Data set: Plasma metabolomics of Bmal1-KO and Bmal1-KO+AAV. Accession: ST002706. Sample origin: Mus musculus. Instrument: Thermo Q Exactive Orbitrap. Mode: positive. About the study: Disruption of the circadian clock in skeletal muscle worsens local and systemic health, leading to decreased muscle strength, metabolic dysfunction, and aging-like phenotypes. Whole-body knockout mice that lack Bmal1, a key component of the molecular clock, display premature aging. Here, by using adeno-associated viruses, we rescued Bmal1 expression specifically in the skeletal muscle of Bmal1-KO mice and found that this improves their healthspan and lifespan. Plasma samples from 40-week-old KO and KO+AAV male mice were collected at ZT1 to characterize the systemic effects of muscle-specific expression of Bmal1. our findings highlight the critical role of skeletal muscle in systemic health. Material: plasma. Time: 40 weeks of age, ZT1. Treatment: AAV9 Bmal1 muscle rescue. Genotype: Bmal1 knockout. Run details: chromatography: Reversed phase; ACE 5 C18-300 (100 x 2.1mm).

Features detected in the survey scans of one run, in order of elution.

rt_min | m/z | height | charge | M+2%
6.55 | 183.112 | 1.8e5 | 1 | -
6.56 | 192.065 | 8.7e5 | 1 | -
6.56 | 123.080 | 3.5e5 | 1 | -
6.56 | 136.076 | 2.1e5 | - | -
6.56 | 256.128 | 1.7e5 | - | -
6.57 | 204.123 | 9.5e5 | - | -
6.57 | 90.055 | 6.9e5 | - | -
6.57 | 86.097 | 6.8e5 | - | -
6.57 | 134.045 | 4.1e5 | - | -
6.57 | 182.080 | 3.6e5 | - | -
6.57 | 90.977 | 3.6e5 | - | -
6.57 | 130.050 | 2.4e5 | - | -
6.57 | 72.081 | 2.1e5 | - | -
6.57 | 176.013 | 1.2e5 | - | -
6.57 | 130.086 | 1.2e5 | - | -
6.58 | 74.061 | 1.2e5 | - | -
6.59 | 160.096 | 3.6e5 | - | -
6.59 | 231.133 | 2.3e5 | 1 | -
6.59 | 100.076 | 1.8e5 | - | -
6.60 | 194.117 | 6.9e5 | - | -
6.60 | 140.107 | 5.8e5 | 1 | -
6.62 | 82.538 | 9.8e5 | - | -
6.62 | 153.040 | 1.8e5 | - | -
6.62 | 285.082 | 1.5e5 | - | -
6.63 | 158.081 | 1.5e5 | - | -
6.65 | 185.128 | 6.4e5 | 1 | -
6.65 | 325.088 | 1.3e5 | 1 | -
6.66 | 275.032 | 4.2e5 | 1 | -
6.67 | 289.048 | 1.3e5 | - | -
6.67 | 271.074 | 2.3e5 | - | -
6.68 | 303.070 | 2.0e5 | 1 | -
6.70 | 338.086 | 2.6e5 | 1 | -
6.70 | 262.164 | 7.3e5 | 1 | -
6.70 | 265.079 | 6.5e5 | 1 | -
6.70 | 117.055 | 3.9e5 | 1 | -
6.70 | 243.097 | 2.4e5 | 1 | -
6.70 | 170.544 | 2.0e5 | 2 | -
6.70 | 150.049 | 1.3e5 | - | -
6.71 | 99.044 | 2.3e5 | - | -
6.71 | 159.054 | 2.1e5 | 2 | -
